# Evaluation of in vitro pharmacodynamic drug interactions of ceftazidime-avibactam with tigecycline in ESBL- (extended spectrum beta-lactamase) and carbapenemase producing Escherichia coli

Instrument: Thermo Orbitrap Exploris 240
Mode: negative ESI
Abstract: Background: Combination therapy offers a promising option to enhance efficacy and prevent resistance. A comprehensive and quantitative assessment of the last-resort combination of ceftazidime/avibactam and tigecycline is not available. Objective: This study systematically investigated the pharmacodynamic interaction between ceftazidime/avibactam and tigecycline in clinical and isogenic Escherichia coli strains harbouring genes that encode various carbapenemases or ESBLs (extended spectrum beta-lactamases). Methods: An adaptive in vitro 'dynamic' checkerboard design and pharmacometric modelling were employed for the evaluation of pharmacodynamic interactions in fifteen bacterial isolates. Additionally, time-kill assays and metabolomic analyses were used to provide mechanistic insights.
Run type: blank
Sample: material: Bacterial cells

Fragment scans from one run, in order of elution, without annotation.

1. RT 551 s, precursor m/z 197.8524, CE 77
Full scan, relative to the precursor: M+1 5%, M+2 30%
<peaks>
61.9885; 999
84.7501; 60
74.8662; 52
60.3031; 50
186.1915; 46
</peaks>

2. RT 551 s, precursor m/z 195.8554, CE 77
<peaks>
61.9885; 999
177.8959; 161
100.9263; 78
</peaks>

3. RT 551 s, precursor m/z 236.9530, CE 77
<peaks>
116.9287; 999
99.9259; 342
114.9366; 299
59.0141; 219
136.8634; 157
50.0103; 77
55.9028; 64
</peaks>

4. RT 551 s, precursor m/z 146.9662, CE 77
<peaks>
61.9885; 999
45.9935; 36
146.9667; 14
</peaks>

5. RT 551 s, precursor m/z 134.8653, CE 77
<peaks>
134.8657; 999
99.9261; 65
</peaks>

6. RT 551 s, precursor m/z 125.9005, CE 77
<peaks>
125.9000; 999
73.3491; 16
117.3195; 15
58.9764; 14
</peaks>

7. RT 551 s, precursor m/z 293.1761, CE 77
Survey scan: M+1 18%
<peaks>
221.1550; 999
220.1479; 614
236.1061; 601
71.0145; 164
</peaks>

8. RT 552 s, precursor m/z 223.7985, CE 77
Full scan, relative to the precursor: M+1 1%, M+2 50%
<peaks>
123.9023; 999
125.9000; 973
223.7986; 337
134.8660; 14
</peaks>

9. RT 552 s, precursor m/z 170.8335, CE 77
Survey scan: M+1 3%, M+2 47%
<peaks>
170.8336; 999
148.1402; 28
136.1075; 27
68.0792; 26
65.0365; 26
94.8663; 25
</peaks>

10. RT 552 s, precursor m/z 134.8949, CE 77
<peaks>
134.8947; 999
99.9260; 106
</peaks>

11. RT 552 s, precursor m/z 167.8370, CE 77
<peaks>
132.8681; 999
167.8375; 105
58.9021; 33
103.8378; 30
62.3587; 28
82.4083; 27
</peaks>

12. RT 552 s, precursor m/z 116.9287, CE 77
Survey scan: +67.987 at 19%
<peaks>
116.9287; 999
99.9260; 348
59.0136; 28
58.9883; 16
</peaks>

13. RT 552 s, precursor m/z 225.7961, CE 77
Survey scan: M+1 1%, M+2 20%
<peaks>
125.9000; 999
225.7961; 266
127.8975; 250
123.9022; 217
</peaks>

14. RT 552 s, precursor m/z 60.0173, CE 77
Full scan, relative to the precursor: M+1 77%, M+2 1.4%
<peaks>
60.0173; 999
</peaks>

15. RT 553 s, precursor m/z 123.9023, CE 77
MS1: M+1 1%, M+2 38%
<peaks>
123.9023; 999
65.2766; 11
</peaks>

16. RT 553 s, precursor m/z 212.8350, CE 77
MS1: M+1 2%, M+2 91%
<peaks>
114.9365; 999
123.9022; 349
212.8351; 140
81.0112; 32
</peaks>

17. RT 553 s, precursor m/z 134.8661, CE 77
<peaks>
134.8656; 999
99.9260; 71
</peaks>

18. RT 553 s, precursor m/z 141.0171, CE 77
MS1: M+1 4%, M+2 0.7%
<peaks>
59.0140; 999
141.0172; 10
</peaks>

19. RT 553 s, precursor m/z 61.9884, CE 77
<peaks>
61.9885; 999
45.9935; 75
</peaks>

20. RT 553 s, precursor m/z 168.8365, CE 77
<peaks>
168.8366; 999
55.3080; 38
134.5162; 37
51.9171; 35
127.5510; 34
54.7387; 34
</peaks>

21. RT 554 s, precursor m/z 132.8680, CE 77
<peaks>
132.8682; 999
132.9003; 19
132.8415; 8
</peaks>

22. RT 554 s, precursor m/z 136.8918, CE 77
<peaks>
136.8919; 999
99.9259; 162
93.0354; 34
</peaks>

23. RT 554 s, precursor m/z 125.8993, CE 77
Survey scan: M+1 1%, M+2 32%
<peaks>
125.9001; 999
53.0461; 14
101.9370; 13
</peaks>

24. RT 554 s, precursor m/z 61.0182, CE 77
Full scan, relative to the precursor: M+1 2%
<peaks>
61.0182; 999
</peaks>

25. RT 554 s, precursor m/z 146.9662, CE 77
<peaks>
61.9885; 999
45.9935; 37
57.9757; 10
</peaks>

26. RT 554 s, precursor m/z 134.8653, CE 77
<peaks>
134.8656; 999
99.9260; 54
</peaks>

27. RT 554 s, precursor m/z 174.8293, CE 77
<peaks>
174.8290; 999
76.5137; 91
52.1519; 91
91.7608; 89
101.4892; 86
</peaks>

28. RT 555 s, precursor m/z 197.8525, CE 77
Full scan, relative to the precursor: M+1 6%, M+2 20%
<peaks>
61.9884; 999
47.3727; 50
</peaks>

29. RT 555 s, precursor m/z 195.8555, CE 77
<peaks>
61.9885; 999
177.8957; 169
170.1861; 62
</peaks>

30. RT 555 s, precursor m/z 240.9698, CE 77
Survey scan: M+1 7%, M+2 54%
<peaks>
59.0139; 999
225.9507; 88
143.8111; 79
63.0800; 75
</peaks>

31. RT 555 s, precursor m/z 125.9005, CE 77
<peaks>
125.9000; 999
53.6547; 14
56.0253; 13
60.4759; 12
59.6723; 12
82.1390; 12
</peaks>

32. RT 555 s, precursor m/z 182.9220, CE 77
<peaks>
83.0252; 999
182.9217; 256
59.0139; 94
140.9105; 67
86.0876; 59
</peaks>

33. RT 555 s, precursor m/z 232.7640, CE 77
<peaks>
134.8656; 999
132.8680; 814
214.9141; 230
59.0141; 136
57.9245; 88
106.0789; 87
54.0374; 80
54.0745; 75
51.0767; 74
</peaks>

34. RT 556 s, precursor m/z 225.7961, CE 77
<peaks>
125.9000; 999
225.7961; 270
127.8975; 256
123.9023; 234
134.8655; 14
</peaks>

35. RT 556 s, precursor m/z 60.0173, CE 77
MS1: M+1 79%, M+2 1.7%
<peaks>
60.0173; 999
59.0139; 5
</peaks>

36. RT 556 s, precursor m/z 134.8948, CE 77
<peaks>
134.8944; 999
99.9259; 134
</peaks>

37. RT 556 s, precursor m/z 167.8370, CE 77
<peaks>
132.8681; 999
167.8377; 111
77.6828; 66
51.4036; 55
55.2486; 54
82.3427; 53
40.3164; 47
75.1656; 46
90.8245; 44
</peaks>

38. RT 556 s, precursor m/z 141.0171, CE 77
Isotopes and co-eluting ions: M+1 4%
<peaks>
59.0139; 999
141.0175; 11
</peaks>

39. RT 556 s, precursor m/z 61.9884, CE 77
<peaks>
61.9885; 999
45.9935; 79
</peaks>

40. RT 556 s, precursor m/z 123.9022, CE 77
<peaks>
123.9023; 999
94.0297; 17
81.7347; 14
74.9889; 13
45.7076; 13
96.1525; 13
68.3626; 13
</peaks>

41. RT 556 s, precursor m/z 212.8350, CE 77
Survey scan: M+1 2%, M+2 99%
<peaks>
114.9364; 999
123.9023; 294
212.8352; 136
181.5207; 33
101.3134; 32
114.3590; 32
83.2409; 31
</peaks>

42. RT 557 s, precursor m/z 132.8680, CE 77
<peaks>
132.8681; 999
132.8888; 11
132.8417; 10
132.9014; 8
132.8957; 6
</peaks>

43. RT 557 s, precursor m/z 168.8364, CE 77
<peaks>
168.8365; 999
43.4153; 44
138.9357; 44
40.9047; 44
84.1887; 43
</peaks>

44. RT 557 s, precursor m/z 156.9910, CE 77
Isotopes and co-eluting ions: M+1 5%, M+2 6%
<peaks>
59.0139; 999
112.9227; 221
</peaks>

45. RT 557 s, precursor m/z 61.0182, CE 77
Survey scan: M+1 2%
<peaks>
61.0182; 999
</peaks>

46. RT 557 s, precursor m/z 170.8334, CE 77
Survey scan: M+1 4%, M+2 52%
<peaks>
170.8335; 999
127.0985; 47
44.9818; 38
101.9188; 37
145.1638; 36
</peaks>

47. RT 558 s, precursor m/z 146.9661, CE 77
<peaks>
61.9885; 999
45.9936; 35
146.9667; 11
</peaks>

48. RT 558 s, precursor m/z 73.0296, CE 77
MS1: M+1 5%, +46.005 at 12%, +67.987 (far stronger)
<peaks>
73.0297; 999
</peaks>

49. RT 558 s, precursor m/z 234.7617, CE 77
<peaks>
134.8657; 999
59.0139; 397
136.8628; 319
132.8682; 78
91.1029; 64
199.2532; 62
102.9027; 61
</peaks>

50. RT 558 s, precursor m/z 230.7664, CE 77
<peaks>
132.8679; 999
149.8619; 69
90.4262; 65
</peaks>

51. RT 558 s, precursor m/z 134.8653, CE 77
<peaks>
134.8656; 999
99.9258; 24
</peaks>

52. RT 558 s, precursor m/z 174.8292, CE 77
<peaks>
174.8287; 999
100.7704; 115
53.3521; 102
55.2201; 96
</peaks>

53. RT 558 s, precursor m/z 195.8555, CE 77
<peaks>
61.9884; 999
177.8963; 98
52.1936; 90
170.4225; 87
106.2605; 86
64.9882; 85
109.7716; 84
45.7894; 81
106.5528; 73
131.6280; 71
</peaks>

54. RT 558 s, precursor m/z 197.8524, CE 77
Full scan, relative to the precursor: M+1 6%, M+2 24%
<peaks>
61.9885; 999
155.3750; 69
45.2856; 68
65.4906; 68
51.1233; 63
89.4360; 61
57.2952; 59
54.0373; 58
54.4559; 55
</peaks>

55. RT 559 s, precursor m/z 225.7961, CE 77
<peaks>
125.9000; 999
123.9023; 260
127.8975; 257
225.7962; 255
</peaks>

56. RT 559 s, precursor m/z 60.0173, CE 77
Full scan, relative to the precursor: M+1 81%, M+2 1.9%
<peaks>
60.0173; 999
</peaks>

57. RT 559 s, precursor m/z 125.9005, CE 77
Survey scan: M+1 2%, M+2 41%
<peaks>
125.9001; 999
46.0734; 18
46.1515; 17
85.7847; 17
50.2817; 17
118.2106; 16
59.5873; 14
</peaks>

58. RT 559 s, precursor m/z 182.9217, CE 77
<peaks>
83.0252; 999
182.9218; 138
114.9207; 121
59.0144; 47
</peaks>

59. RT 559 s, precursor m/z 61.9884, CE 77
<peaks>
61.9885; 999
45.9935; 67
</peaks>

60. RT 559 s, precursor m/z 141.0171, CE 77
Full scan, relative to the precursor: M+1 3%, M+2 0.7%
<peaks>
59.0140; 999
</peaks>

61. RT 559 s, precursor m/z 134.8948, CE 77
<peaks>
134.8941; 999
99.9259; 133
</peaks>

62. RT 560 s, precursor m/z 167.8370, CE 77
<peaks>
132.8680; 999
167.8368; 97
79.5687; 58
99.2525; 55
131.6568; 49
</peaks>

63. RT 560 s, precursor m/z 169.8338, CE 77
<peaks>
134.8657; 999
132.8681; 358
169.8342; 156
49.7942; 48
96.4485; 44
</peaks>

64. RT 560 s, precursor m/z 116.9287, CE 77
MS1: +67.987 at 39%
<peaks>
116.9287; 999
99.9260; 336
42.9369; 38
59.0140; 34
</peaks>

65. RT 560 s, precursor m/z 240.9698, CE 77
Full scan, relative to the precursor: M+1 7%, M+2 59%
<peaks>
59.0139; 999
57.7464; 115
82.9065; 88
93.7889; 79
</peaks>

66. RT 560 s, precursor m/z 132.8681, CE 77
<peaks>
132.8681; 999
132.8476; 12
132.8948; 9
132.8419; 6
132.8337; 5
132.9102; 5
</peaks>

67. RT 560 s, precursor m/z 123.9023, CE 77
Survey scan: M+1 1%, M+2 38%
<peaks>
123.9023; 999
94.0302; 21
64.3347; 12
104.8687; 11
53.2363; 11
112.4488; 10
</peaks>

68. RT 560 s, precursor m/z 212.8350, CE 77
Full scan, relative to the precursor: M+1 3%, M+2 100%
<peaks>
114.9365; 999
123.9022; 348
212.8349; 119
210.2034; 35
</peaks>

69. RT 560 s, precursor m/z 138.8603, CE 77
<peaks>
138.8604; 999
125.5884; 59
79.2124; 58
87.2543; 54
77.1518; 53
126.3846; 49
</peaks>

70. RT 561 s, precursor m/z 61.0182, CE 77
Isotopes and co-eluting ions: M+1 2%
<peaks>
61.0182; 999
</peaks>

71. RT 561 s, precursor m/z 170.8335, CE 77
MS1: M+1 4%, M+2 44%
<peaks>
170.8336; 999
53.0782; 43
57.9160; 43
82.0352; 43
</peaks>

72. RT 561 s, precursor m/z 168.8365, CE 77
<peaks>
168.8365; 999
119.8922; 46
143.8628; 41
47.0930; 39
</peaks>

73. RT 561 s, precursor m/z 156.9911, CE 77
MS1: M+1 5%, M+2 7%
<peaks>
59.0140; 999
112.9231; 241
43.9692; 40
</peaks>

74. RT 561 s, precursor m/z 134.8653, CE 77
<peaks>
134.8656; 999
99.9262; 11
</peaks>
